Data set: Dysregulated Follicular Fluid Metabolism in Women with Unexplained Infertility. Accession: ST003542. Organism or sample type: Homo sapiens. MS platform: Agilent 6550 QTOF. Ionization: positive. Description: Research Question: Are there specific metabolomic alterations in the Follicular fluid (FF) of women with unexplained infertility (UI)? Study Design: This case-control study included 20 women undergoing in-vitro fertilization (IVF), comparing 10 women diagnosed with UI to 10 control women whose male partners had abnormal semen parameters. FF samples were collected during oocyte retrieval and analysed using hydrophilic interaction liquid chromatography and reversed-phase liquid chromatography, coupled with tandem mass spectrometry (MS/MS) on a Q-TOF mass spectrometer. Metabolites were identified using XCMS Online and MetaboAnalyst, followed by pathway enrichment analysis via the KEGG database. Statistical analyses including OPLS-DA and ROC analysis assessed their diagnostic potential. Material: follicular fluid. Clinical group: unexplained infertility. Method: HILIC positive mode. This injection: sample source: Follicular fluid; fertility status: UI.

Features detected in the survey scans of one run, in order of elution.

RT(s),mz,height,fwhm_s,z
887,596.3383,3.5e3,71,-
887,192.0226,3.5e3,19,-
887,510.2563,3.4e3,246,-
887,429.1187,3.3e3,72,-
887,394.2039,3.2e3,409,-
887,188.0919,3.1e3,36,-
887,507.2902,3.1e3,226,-
887,425.9206,3.0e3,28,-
887,259.1085,2.7e3,233,-
887,653.3613,2.7e3,36,-
887,283.9818,2.6e3,25,-
887,637.3622,2.5e3,45,-
887,547.2865,2.3e3,384,-
887,564.3119,2.1e3,105,-
887,622.3179,2.1e3,196,-
887,624.3341,2.1e3,246,-
887,327.9453,2.1e3,25,-
887,331.0913,2.0e3,197,-
887,651.3782,2.0e3,93,-
887,267.1332,2.0e3,173,-
887,533.2705,1.9e3,367,-
887,508.2399,1.9e3,213,-
887,681.3577,1.8e3,41,-
887,491.2953,1.8e3,171,-
887,231.0688,1.6e3,20,-
887,579.3156,1.6e3,305,-
887,484.2864,1.5e3,24,-
887,533.3063,1.5e3,183,-
887,639.3766,1.5e3,21,-
887,471.0885,1.4e3,25,-
887,592.3419,1.4e3,41,-
887,590.3277,1.4e3,154,-
887,708.4000,1.2e3,19,-
887,293.1836,1.2e3,81,-
890,407.1926,7.7e3,406,-
890,437.2028,7.4e3,238,1
890,309.0951,6.1e3,267,-
890,482.2601,5.4e3,367,-
890,565.2974,4.3e3,274,-
890,406.1523,4.2e3,255,-
